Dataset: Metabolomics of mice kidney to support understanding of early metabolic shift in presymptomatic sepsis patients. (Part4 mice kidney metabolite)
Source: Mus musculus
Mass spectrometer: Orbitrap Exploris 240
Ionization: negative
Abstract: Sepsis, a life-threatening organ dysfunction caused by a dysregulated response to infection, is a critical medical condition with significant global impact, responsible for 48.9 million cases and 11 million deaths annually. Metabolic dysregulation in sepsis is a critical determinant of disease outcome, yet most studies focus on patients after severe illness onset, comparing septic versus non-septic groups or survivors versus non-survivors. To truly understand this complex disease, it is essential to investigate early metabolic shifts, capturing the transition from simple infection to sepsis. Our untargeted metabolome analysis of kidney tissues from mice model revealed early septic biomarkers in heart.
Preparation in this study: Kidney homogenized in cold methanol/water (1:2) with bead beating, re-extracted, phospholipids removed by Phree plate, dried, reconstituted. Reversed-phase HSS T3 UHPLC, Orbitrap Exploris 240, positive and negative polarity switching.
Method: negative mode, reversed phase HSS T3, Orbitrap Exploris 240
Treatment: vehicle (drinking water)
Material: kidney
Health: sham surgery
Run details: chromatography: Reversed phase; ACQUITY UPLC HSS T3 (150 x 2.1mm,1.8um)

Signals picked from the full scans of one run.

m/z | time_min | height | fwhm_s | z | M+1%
458.001 | 8.27 | 2.5e6 | 3 | 1 | 30
447.972 | 8.27 | 8.7e5 | 3 | 1 | 32
68.996 | 8.29 | 1.3e6 | 8 | - | -
68.996 | 8.34 | 1.4e6 | 5 | - | -
145.931 | 8.44 | 2.0e6 | 11 | - | -
265.148 | 8.50 | 3.8e6 | 3 | 1 | 13
297.153 | 8.56 | 2.1e6 | 8 | 1 | 18
100.934 | 8.59 | 2.0e7 | 3 | - | -
235.926 | 8.59 | 9.0e6 | 3 | 1 | 4
221.947 | 8.59 | 6.8e6 | 3 | 1 | 4
144.923 | 8.59 | 4.8e6 | 3 | - | -
129.936 | 8.59 | 4.0e6 | 3 | 1 | 1
135.902 | 8.59 | 3.8e6 | 42 | 1 | 3
225.897 | 8.59 | 3.4e6 | 41 | 1 | 3
177.957 | 8.59 | 3.2e6 | 3 | - | -
352.854 | 8.59 | 2.7e6 | 3 | - | -
529.803 | 8.59 | 2.3e6 | 3 | - | -
101.934 | 8.59 | 2.2e6 | 3 | - | -
211.918 | 8.59 | 2.1e6 | 42 | 1 | 2
173.926 | 8.59 | 1.6e6 | 3 | - | -
115.921 | 8.59 | 1.5e6 | 3 | - | -
200.859 | 8.59 | 1.5e6 | 3 | - | -
101.941 | 8.59 | 1.4e6 | 3 | - | -
215.868 | 8.59 | 1.4e6 | 51 | 1 | 2
125.873 | 8.59 | 1.3e6 | 34 | - | -
85.947 | 8.59 | 1.3e6 | 3 | - | -
132.923 | 8.59 | 1.2e6 | 4 | - | -
167.928 | 8.59 | 1.1e6 | 39 | - | -
116.929 | 8.59 | 9.8e5 | 3 | - | -
98.939 | 8.59 | 9.7e5 | 3 | - | -
515.823 | 8.59 | 8.2e5 | 3 | - | -
338.874 | 8.59 | 7.7e5 | 3 | - | -
252.916 | 8.59 | 7.4e5 | 3 | - | -
234.924 | 8.59 | 6.9e5 | 41 | - | -
289.934 | 8.59 | 6.8e5 | 3 | - | -
420.841 | 8.59 | 6.2e5 | 3 | - | -
99.926 | 8.59 | 6.2e5 | 3 | - | -
233.930 | 8.59 | 6.0e5 | 3 | - | -
238.937 | 8.59 | 5.8e5 | 3 | - | -
206.973 | 8.62 | 8.4e5 | 59 | - | -
127.870 | 8.62 | 8.2e5 | 55 | - | -
68.996 | 8.78 | 2.4e6 | 6 | - | -
511.230 | 8.80 | 1.3e6 | 4 | 1 | 34
876.529 | 8.80 | 1.1e6 | 3 | 1 | 61
912.506 | 8.80 | 6.3e5 | 3 | 1 | 68
411.305 | 8.81 | 4.6e7 | 4 | 1 | 26
457.311 | 8.81 | 3.8e7 | 4 | 1 | 28
823.618 | 8.81 | 1.1e7 | 3 | 1 | 50
525.299 | 8.81 | 4.4e6 | 3 | 1 | 30
447.282 | 8.81 | 3.7e6 | 3 | 1 | 24
845.600 | 8.81 | 3.3e6 | 3 | 1 | 51
474.301 | 8.81 | 3.3e6 | 3 | 1 | 28
479.293 | 8.81 | 3.1e6 | 5 | 1 | 26
202.079 | 8.81 | 1.4e6 | 4 | 1 | 15
723.482 | 8.81 | 1.3e6 | 3 | 1 | 45
557.234 | 8.81 | 1.2e6 | 5 | 1 | 25
470.288 | 8.81 | 1.0e6 | 3 | 1 | 30
130.944 | 8.81 | 9.3e5 | 4 | - | -
540.233 | 8.81 | 7.7e5 | 4 | 1 | 34
923.543 | 8.81 | 7.1e5 | 3 | 1 | 44
552.234 | 8.81 | 6.8e5 | 3 | 1 | 40
859.595 | 8.81 | 6.6e5 | 3 | - | -
721.487 | 8.82 | 1.1e6 | 3 | 1 | 55
547.281 | 8.82 | 7.9e5 | 5 | 1 | 33
309.174 | 8.83 | 6.7e6 | 3 | 1 | 15
556.228 | 8.83 | 1.7e6 | 6 | - | -
546.199 | 8.84 | 8.1e5 | 7 | - | -
532.020 | 8.93 | 1.7e6 | 4 | 1 | 35
521.991 | 8.93 | 7.6e5 | 3 | 1 | 38
311.169 | 8.94 | 3.9e6 | 7 | 1 | 18
145.931 | 8.97 | 3.0e6 | 25 | - | -
353.200 | 9.04 | 1.9e6 | 3 | 1 | 17
446.161 | 9.08 | 7.5e5 | 4 | 1 | 23
436.132 | 9.08 | 7.5e5 | 5 | 1 | 23
100.934 | 9.11 | 3.2e6 | 59 | - | -
421.227 | 9.16 | 4.7e6 | 4 | 1 | 22
397.227 | 9.17 | 1.1e6 | 4 | 1 | 21
68.996 | 9.26 | 1.6e6 | 43 | - | -
441.253 | 9.26 | 7.3e5 | 4 | 1 | 23
293.179 | 9.40 | 1.6e6 | 4 | 1 | 16
325.184 | 9.42 | 4.5e6 | 7 | 1 | 19
145.931 | 9.51 | 2.1e6 | 16 | - | -
145.931 | 9.60 | 2.7e6 | 9 | - | -
68.996 | 9.90 | 1.2e6 | 5 | - | -
612.331 | 9.97 | 7.0e5 | 4 | 1 | 38
145.931 | 10.01 | 2.6e6 | 6 | - | -
339.200 | 10.01 | 1.9e6 | 7 | 1 | 20
100.934 | 10.03 | 1.8e7 | 3 | - | -
200.859 | 10.03 | 7.0e6 | 3 | - | -
144.923 | 10.03 | 4.9e6 | 3 | - | -
529.802 | 10.03 | 3.4e6 | 3 | - | -
352.853 | 10.03 | 2.5e6 | 3 | - | -
101.934 | 10.03 | 1.9e6 | 3 | - | -
129.936 | 10.03 | 1.9e6 | 90 | 1 | 3
115.921 | 10.03 | 1.3e6 | 3 | - | -
515.823 | 10.03 | 1.1e6 | 3 | - | -
212.911 | 10.03 | 1.0e6 | 3 | - | -
183.856 | 10.03 | 9.4e5 | 3 | - | -
98.939 | 10.03 | 9.2e5 | 3 | - | -
132.923 | 10.03 | 7.2e5 | 3 | - | -
145.924 | 10.03 | 6.2e5 | 3 | - | -
338.874 | 10.03 | 6.2e5 | 3 | - | -
564.331 | 10.04 | 6.3e5 | 4 | 1 | 31
68.996 | 10.05 | 1.5e6 | 34 | - | -
145.931 | 10.15 | 2.4e6 | 6 | - | -
125.873 | 10.46 | 1.4e6 | 99 | - | -
145.931 | 10.52 | 4.2e6 | 10 | - | -
352.853 | 10.52 | 6.3e5 | 3 | - | -
129.936 | 10.62 | 2.1e6 | 5 | - | -
125.873 | 10.62 | 1.5e6 | 22 | - | -
127.870 | 10.62 | 9.7e5 | 234 | - | -
101.934 | 10.62 | 8.2e5 | 3 | - | -
68.996 | 10.66 | 1.3e6 | 11 | - | -
68.996 | 10.78 | 1.2e6 | 9 | - | -
68.996 | 10.88 | 1.2e6 | 30 | - | -
125.873 | 11.05 | 1.4e6 | 15 | - | -
145.931 | 11.08 | 2.5e6 | 28 | - | -
145.931 | 11.22 | 2.7e6 | 7 | - | -
129.936 | 11.27 | 1.3e6 | 23 | - | -
145.931 | 11.42 | 3.6e6 | 12 | - | -
68.996 | 11.47 | 1.2e6 | 33 | - | -
125.873 | 11.49 | 1.5e6 | 71 | - | -
135.902 | 11.50 | 2.8e6 | 186 | - | -
145.931 | 11.52 | 4.2e6 | 3 | - | -
200.859 | 11.52 | 1.2e6 | 3 | - | -
352.853 | 11.52 | 8.5e5 | 3 | - | -
529.802 | 11.52 | 6.9e5 | 3 | - | -
145.931 | 11.60 | 2.5e6 | 4 | - | -
145.931 | 11.69 | 3.3e6 | 10 | - | -
68.996 | 11.97 | 1.3e6 | 10 | - | -
100.934 | 12.19 | 1.4e7 | 3 | - | -
145.931 | 12.19 | 5.2e6 | 22 | - | -
144.923 | 12.19 | 3.5e6 | 3 | - | -
129.936 | 12.19 | 2.8e6 | 3 | 1 | 1
200.859 | 12.19 | 2.5e6 | 3 | - | -
101.934 | 12.19 | 1.7e6 | 3 | - | -
352.853 | 12.19 | 1.2e6 | 3 | - | -
115.921 | 12.19 | 1.1e6 | 3 | - | -
101.941 | 12.19 | 7.9e5 | 11 | 1 | 8
98.939 | 12.19 | 7.0e5 | 3 | - | -
529.803 | 12.19 | 6.7e5 | 3 | - | -
116.929 | 12.19 | 6.5e5 | 3 | - | -
201.859 | 12.19 | 5.7e5 | 5 | - | -
68.996 | 12.34 | 1.2e6 | 9 | - | -
145.931 | 12.39 | 2.5e6 | 6 | - | -
145.931 | 12.43 | 2.2e6 | 3 | - | -
145.931 | 12.51 | 2.3e6 | 5 | - | -
145.931 | 12.58 | 2.5e6 | 5 | - | -
100.934 | 12.60 | 3.5e6 | 21 | - | -
145.931 | 12.63 | 2.4e6 | 9 | - | -
125.873 | 12.83 | 1.4e6 | 49 | - | -
145.931 | 12.84 | 2.6e6 | 7 | - | -
145.931 | 12.93 | 3.1e6 | 5 | - | -
100.934 | 12.96 | 4.3e7 | 3 | - | -
200.859 | 12.96 | 1.6e7 | 2 | - | -
144.923 | 12.96 | 1.1e7 | 3 | - | -
145.931 | 12.96 | 8.7e6 | 3 | 1 | 2
221.947 | 12.96 | 6.3e6 | 4 | 1 | 4
352.853 | 12.96 | 5.1e6 | 3 | - | -
101.934 | 12.96 | 4.7e6 | 2 | 1 | 6
529.803 | 12.96 | 4.6e6 | 2 | - | -
129.936 | 12.96 | 4.1e6 | 4 | 1 | 1
201.859 | 12.96 | 3.6e6 | 3 | - | -
115.921 | 12.96 | 3.2e6 | 3 | - | -
177.957 | 12.96 | 2.9e6 | 4 | - | -
132.923 | 12.96 | 2.4e6 | 2 | - | -
98.939 | 12.96 | 2.1e6 | 3 | - | -
183.856 | 12.96 | 1.7e6 | 3 | - | -
198.864 | 12.96 | 1.7e6 | 3 | - | -
173.926 | 12.96 | 1.7e6 | 4 | - | -
212.911 | 12.96 | 1.7e6 | 3 | - | -
515.823 | 12.96 | 1.6e6 | 2 | - | -
338.874 | 12.96 | 1.5e6 | 3 | - | -
230.869 | 12.96 | 1.4e6 | 3 | 1 | 21
116.929 | 12.96 | 1.4e6 | 3 | - | -
130.944 | 12.96 | 1.3e6 | 3 | - | -
85.947 | 12.96 | 1.3e6 | 4 | - | -
102.932 | 12.96 | 1.2e6 | 2 | - | -
145.924 | 12.96 | 1.1e6 | 3 | 1 | 8
158.939 | 12.96 | 1.1e6 | 3 | - | -
157.901 | 12.96 | 1.1e6 | 3 | - | -
99.926 | 12.96 | 9.9e5 | 3 | - | -
660.709 | 12.96 | 9.5e5 | 3 | - | -
199.851 | 12.96 | 9.4e5 | 3 | - | -
201.867 | 12.96 | 8.0e5 | 3 | 1 | 12
527.807 | 12.96 | 8.0e5 | 3 | - | -
134.895 | 12.96 | 8.0e5 | 3 | 1 | 9
500.784 | 12.96 | 7.6e5 | 4 | - | -
114.949 | 12.96 | 7.5e5 | 3 | - | -
420.841 | 12.96 | 6.7e5 | 4 | - | -
202.929 | 12.96 | 6.5e5 | 3 | - | -
235.827 | 12.96 | 6.3e5 | 4 | - | -
259.872 | 12.96 | 5.7e5 | 3 | - | -
350.858 | 12.96 | 5.7e5 | 3 | - | -
68.996 | 13.01 | 1.5e6 | 45 | - | -
454.135 | 13.02 | 8.6e5 | 6 | 1 | 24
464.164 | 13.02 | 6.5e5 | 5 | 1 | 24
125.873 | 13.14 | 1.4e6 | 5 | 1 | 3
145.931 | 13.18 | 2.2e6 | 5 | - | -
145.931 | 13.27 | 2.4e6 | 7 | - | -
68.996 | 13.30 | 1.2e6 | 11 | - | -
145.931 | 13.42 | 2.5e6 | 7 | - | -
100.934 | 13.43 | 3.4e6 | 20 | - | -
125.873 | 13.45 | 1.4e6 | 17 | - | -
125.873 | 13.54 | 1.4e6 | 5 | - | -
145.931 | 13.61 | 2.6e6 | 11 | - | -
68.996 | 13.66 | 1.2e6 | 37 | - | -
145.931 | 13.67 | 3.1e6 | 4 | - | -
125.873 | 13.69 | 1.4e6 | 6 | - | -
145.931 | 13.78 | 2.6e6 | 5 | - | -
125.873 | 13.83 | 1.5e6 | 9 | - | -
100.934 | 13.88 | 2.1e7 | 2 | - | -
200.859 | 13.88 | 8.4e6 | 2 | - | -
144.923 | 13.88 | 6.0e6 | 2 | - | -
101.934 | 13.88 | 2.3e6 | 2 | - | -
352.853 | 13.88 | 1.9e6 | 3 | - | -
529.803 | 13.88 | 1.6e6 | 2 | - | -
115.921 | 13.88 | 1.5e6 | 3 | - | -
183.856 | 13.88 | 1.0e6 | 2 | - | -
98.939 | 13.88 | 9.5e5 | 2 | - | -
212.911 | 13.88 | 8.8e5 | 2 | - | -
116.929 | 13.88 | 8.2e5 | 3 | - | -
132.923 | 13.88 | 8.0e5 | 2 | - | -
199.851 | 13.88 | 7.8e5 | 2 | - | -
145.924 | 13.88 | 6.7e5 | 2 | - | -
99.926 | 13.88 | 5.8e5 | 3 | - | -
68.996 | 14.02 | 1.2e6 | 16 | - | -
145.931 | 14.12 | 2.7e6 | 9 | - | -
200.859 | 14.25 | 1.8e6 | 2 | - | -
352.853 | 14.25 | 6.5e5 | 3 | - | -
145.931 | 14.33 | 5.4e6 | 13 | - | -
68.996 | 14.41 | 1.5e6 | 27 | - | -
100.934 | 14.44 | 9.1e6 | 3 | - | -
412.192 | 14.44 | 1.4e6 | 10 | 1 | 30
200.859 | 14.44 | 7.0e5 | 3 | - | -
145.931 | 14.51 | 2.9e6 | 9 | - | -
145.931 | 14.64 | 2.3e6 | 3 | - | -
145.931 | 14.69 | 2.3e6 | 3 | - | -
100.934 | 14.74 | 3.6e7 | 3 | - | -
144.923 | 14.74 | 7.6e6 | 3 | - | -
145.931 | 14.74 | 7.4e6 | 3 | - | -
129.936 | 14.74 | 4.4e6 | 3 | - | -
101.934 | 14.74 | 3.9e6 | 3 | - | -
200.859 | 14.74 | 3.4e6 | 3 | - | -
115.921 | 14.74 | 2.7e6 | 3 | - | -
132.923 | 14.74 | 2.0e6 | 3 | - | -
173.926 | 14.74 | 1.8e6 | 3 | - | -
98.939 | 14.74 | 1.7e6 | 3 | - | -
101.941 | 14.74 | 1.5e6 | 3 | 1 | 7
116.929 | 14.74 | 1.4e6 | 3 | - | -
352.853 | 14.74 | 1.4e6 | 3 | - | -
102.932 | 14.74 | 1.0e6 | 3 | - | -
99.926 | 14.74 | 8.9e5 | 3 | - | -
201.859 | 14.74 | 7.2e5 | 4 | - | -
158.939 | 14.74 | 6.7e5 | 3 | - | -
